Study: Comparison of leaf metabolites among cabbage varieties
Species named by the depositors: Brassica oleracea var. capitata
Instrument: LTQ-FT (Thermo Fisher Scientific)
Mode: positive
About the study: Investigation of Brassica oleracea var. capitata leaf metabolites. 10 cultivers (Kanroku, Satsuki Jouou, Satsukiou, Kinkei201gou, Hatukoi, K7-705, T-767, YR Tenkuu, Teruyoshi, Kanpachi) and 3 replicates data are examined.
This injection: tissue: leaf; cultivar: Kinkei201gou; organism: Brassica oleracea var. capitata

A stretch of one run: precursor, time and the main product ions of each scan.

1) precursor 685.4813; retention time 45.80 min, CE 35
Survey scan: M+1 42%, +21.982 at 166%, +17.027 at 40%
#ProductMz	height
228.867	19
256.835	7
317.344	8
320.239	32
340.415	29
347.292	10
349.404	21
357.156	9
358.126	15
361.148	48
372.062	30
393.480	28
429.208	19
473.527	26
503.499	32
543.400	38
549.183	30
567.380	26
573.300	39
587.577	100
606.214	59
614.910	32
627.444	5
647.654	83
650.942	21
667.394	60
670.268	25

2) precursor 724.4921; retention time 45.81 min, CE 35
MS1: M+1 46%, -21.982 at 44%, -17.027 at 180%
#ProductMz	height
233.052	7
317.234	19
318.267	100
332.088	51
354.295	19
365.212	10
399.461	8
407.182	32
417.175	14
440.323	17
445.128	25
463.230	24
464.452	9
467.827	6
494.549	25
514.293	14
524.486	9
543.513	21
556.634	16
570.767	14
610.493	12
611.701	22
612.401	38
625.620	67
626.539	7
638.925	14
641.513	20
646.421	36
706.589	16
707.511	71

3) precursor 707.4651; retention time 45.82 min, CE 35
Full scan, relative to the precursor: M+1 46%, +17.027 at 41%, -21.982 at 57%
#ProductMz	height
595.548	100
609.404	3
613.581	8
689.438	4

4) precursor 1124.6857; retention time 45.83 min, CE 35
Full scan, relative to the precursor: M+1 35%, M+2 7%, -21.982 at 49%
#ProductMz	height
994.635	5
995.607	7
1038.704	3
1065.651	61
1066.633	100
1096.676	4
1105.640	13
1106.628	26

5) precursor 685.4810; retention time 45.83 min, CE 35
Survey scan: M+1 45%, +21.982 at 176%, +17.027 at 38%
#ProductMz	height
257.212	5
257.922	19
277.002	10
313.239	10
317.153	19
325.799	29
341.337	27
373.142	14
389.844	8
417.088	7
429.209	8
470.653	6
527.113	7
543.487	21
552.837	8
568.241	35
571.723	11
573.378	59
587.567	100
594.335	14
611.057	12
626.622	35
641.600	6
642.766	14
650.498	15
653.244	48
667.521	17
668.292	16
670.401	19

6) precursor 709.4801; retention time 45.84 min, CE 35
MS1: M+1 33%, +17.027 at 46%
#ProductMz	height
522.614	4
579.438	3
595.445	4
596.694	41
597.504	100
611.364	5
614.911	5
691.340	10

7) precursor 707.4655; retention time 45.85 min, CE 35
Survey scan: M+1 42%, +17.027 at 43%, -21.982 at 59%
#ProductMz	height
577.501	4
595.479	100
613.488	4

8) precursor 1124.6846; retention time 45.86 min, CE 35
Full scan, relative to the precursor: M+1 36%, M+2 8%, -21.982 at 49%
#ProductMz	height
994.597	7
995.648	6
1037.660	4
1038.652	3
1065.668	100
1066.629	86
1095.679	3
1096.773	3
1105.704	23
1106.653	24

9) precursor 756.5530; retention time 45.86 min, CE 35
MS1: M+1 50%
#ProductMz	height
323.259	4
345.363	10
478.272	28
496.216	80
496.833	22
500.244	51
504.087	42
530.358	16
536.409	16
543.997	5
554.537	3
559.167	27
571.455	9
573.441	28
592.773	8
598.204	19
599.382	24
600.556	9
610.414	4
615.571	8
627.525	16
642.087	4
643.523	62
644.562	100
654.210	15
655.962	4
656.600	10
657.824	15
658.583	4
724.332	4
737.226	12
738.277	29

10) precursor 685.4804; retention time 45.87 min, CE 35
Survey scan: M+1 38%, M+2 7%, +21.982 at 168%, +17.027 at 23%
#ProductMz	height
278.706	40
293.287	62
351.214	49
379.180	22
396.722	54
403.119	15
429.174	42
473.298	47
479.394	22
485.454	25
503.550	17
504.753	36
534.667	63
556.667	31
569.507	90
571.598	21
573.543	98
587.590	54
598.699	36
605.585	25
621.385	64
625.301	84
627.426	100
641.359	26
649.496	58
653.181	98
658.569	88
666.286	66
667.507	67

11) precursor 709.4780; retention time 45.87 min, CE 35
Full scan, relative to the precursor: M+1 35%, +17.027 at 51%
#ProductMz	height
471.188	3
595.841	7
596.520	31
597.538	100
611.351	8
691.321	5

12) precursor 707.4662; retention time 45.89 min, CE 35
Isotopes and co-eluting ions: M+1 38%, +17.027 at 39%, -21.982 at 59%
#ProductMz	height
447.234	3
577.429	5
594.844	6
595.552	100
613.537	7
689.535	4
690.418	3

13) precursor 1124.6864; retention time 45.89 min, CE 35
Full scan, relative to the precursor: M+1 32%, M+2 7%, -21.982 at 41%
#ProductMz	height
994.617	8
995.698	7
1037.675	3
1038.667	4
1065.666	100
1066.639	94
1095.659	3
1096.597	3
1105.659	22
1106.654	24

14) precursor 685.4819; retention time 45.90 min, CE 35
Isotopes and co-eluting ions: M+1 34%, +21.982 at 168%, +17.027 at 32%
#ProductMz	height
209.243	22
234.181	8
261.276	20
273.121	6
311.038	16
399.677	13
426.906	18
429.211	20
431.440	6
433.656	11
447.359	11
456.418	16
460.344	14
471.656	24
473.249	20
483.729	17
516.898	26
571.287	7
572.693	11
573.629	77
587.245	100
593.511	4
600.351	16
605.053	35
625.363	5
643.417	37
653.272	72
667.318	39

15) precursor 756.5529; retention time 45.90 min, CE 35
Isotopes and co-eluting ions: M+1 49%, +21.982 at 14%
#ProductMz	height
223.136	10
355.669	8
402.654	7
425.140	9
455.383	29
476.143	17
477.346	16
478.395	11
496.377	41
500.423	100
515.328	13
518.008	4
527.373	6
573.374	9
578.497	17
599.404	17
601.902	10
614.486	29
615.305	11
616.591	21
626.451	22
635.981	29
642.645	4
643.386	7
644.611	37
658.368	15
738.875	9

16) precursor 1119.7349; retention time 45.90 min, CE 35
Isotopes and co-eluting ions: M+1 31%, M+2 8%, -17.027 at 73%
#ProductMz	height
528.414	11
586.721	4
589.632	7
602.476	7
654.479	12
707.456	10
747.683	10
754.324	5
763.822	6
765.330	7
784.463	6
796.903	3
800.773	8
813.579	4
863.278	16
877.429	19
878.569	20
893.232	13
907.662	8
910.189	5
920.171	10
948.763	4
962.437	7
974.303	5
978.489	11
991.433	5
992.555	4
995.958	8
1008.491	5
1024.719	10
1034.899	7
1057.970	5
1075.701	49
1091.725	100
1092.607	22
1101.320	8

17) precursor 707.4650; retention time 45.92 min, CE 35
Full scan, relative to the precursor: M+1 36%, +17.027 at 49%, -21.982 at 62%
#ProductMz	height
539.284	4
595.426	100
613.514	4
689.412	4

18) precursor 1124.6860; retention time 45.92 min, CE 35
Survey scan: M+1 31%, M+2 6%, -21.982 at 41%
#ProductMz	height
994.547	5
995.592	8
1038.607	4
1065.661	51
1066.642	100
1096.639	4
1105.620	12
1106.631	26

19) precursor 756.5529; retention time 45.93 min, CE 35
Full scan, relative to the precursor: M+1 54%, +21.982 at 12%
#ProductMz	height
293.353	11
349.277	25
415.502	6
420.481	15
441.384	13
478.332	44
491.364	8
496.482	51
499.842	11
500.452	100
504.663	20
527.517	7
532.219	4
545.022	21
573.397	9
575.582	6
599.484	22
615.818	31
639.665	19
642.562	19
644.438	82
650.239	11
658.693	7
664.428	5
693.911	21
697.036	6
721.391	12
728.397	21
729.340	21
738.405	42

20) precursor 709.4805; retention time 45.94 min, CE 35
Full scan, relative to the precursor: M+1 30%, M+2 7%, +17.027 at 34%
#ProductMz	height
596.251	12
597.510	100
611.357	6
691.493	12

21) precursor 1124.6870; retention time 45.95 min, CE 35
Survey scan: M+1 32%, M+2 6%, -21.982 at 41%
#ProductMz	height
994.602	5
995.656	5
1065.697	53
1066.643	100
1096.759	3
1105.627	12
1106.637	26

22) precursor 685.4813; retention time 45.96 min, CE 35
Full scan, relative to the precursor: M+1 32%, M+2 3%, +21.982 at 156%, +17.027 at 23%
#ProductMz	height
195.226	11
223.205	7
251.274	18
261.312	8
274.329	12
278.231	7
349.124	5
364.199	8
377.290	14
399.348	9
405.253	13
429.298	12
447.183	12
471.045	7
472.324	5
473.131	9
484.169	5
544.365	7
545.303	11
554.253	5
556.384	20
572.235	14
573.482	72
585.151	11
587.379	100
596.319	10
605.555	11
614.163	13
621.319	19
625.424	24
642.123	4
643.566	8
648.612	14
653.191	63
667.041	85
670.497	6

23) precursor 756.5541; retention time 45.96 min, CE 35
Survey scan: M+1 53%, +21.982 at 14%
#ProductMz	height
227.276	9
290.252	13
331.167	6
367.655	32
441.302	6
475.144	10
478.364	66
496.302	100
500.469	92
502.226	6
518.453	21
535.309	6
545.556	3
573.225	17
599.303	34
599.937	7
608.594	5
613.563	7
617.166	52
626.352	7
643.432	10
644.265	14
658.446	22
667.180	5
672.077	6
685.385	16
707.304	32
720.858	16
738.001	34
739.129	4

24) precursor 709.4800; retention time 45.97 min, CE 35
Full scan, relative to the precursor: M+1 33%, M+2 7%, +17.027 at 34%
#ProductMz	height
431.337	4
453.122	4
500.379	3
578.465	3
596.467	42
597.508	100
611.405	7
614.508	5
615.585	3
691.376	7

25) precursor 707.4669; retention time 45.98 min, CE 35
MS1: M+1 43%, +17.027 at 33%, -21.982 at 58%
#ProductMz	height
577.446	4
595.486	100
613.419	5
689.445	3

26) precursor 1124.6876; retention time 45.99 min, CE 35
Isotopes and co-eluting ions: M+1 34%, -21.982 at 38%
#ProductMz	height
994.622	6
995.641	5
1038.673	4
1065.668	69
1066.655	100
1096.740	4
1105.658	17
1106.643	28

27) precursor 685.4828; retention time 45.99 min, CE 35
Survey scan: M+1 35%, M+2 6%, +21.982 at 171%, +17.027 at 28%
#ProductMz	height
199.119	18
293.214	26
328.968	16
359.372	42
373.192	23
394.024	17
399.432	14
403.435	7
430.104	16
447.000	15
523.395	14
544.780	36
573.693	9
587.364	100
601.498	24
621.326	36
625.368	62
626.396	24
627.634	14
641.418	9
642.476	20
650.686	16
652.739	23
657.670	22

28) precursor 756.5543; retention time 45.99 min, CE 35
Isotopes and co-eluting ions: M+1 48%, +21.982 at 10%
#ProductMz	height
323.055	7
396.487	9
476.230	29
478.562	11
496.249	100
500.462	59
518.467	7
573.040	4
598.608	13
599.526	43
600.559	6
619.425	20
642.105	7
644.463	31
667.854	29
675.166	4
688.338	20
689.721	15
695.069	6
710.259	9
721.439	5
738.798	11

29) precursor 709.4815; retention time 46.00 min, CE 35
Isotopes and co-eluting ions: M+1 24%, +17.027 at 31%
#ProductMz	height
596.924	28
597.612	100
611.344	5
691.431	4

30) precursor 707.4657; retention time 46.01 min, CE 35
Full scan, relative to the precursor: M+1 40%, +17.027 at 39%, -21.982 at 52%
#ProductMz	height
539.479	4
577.591	3
595.526	100
613.569	7
689.245	3
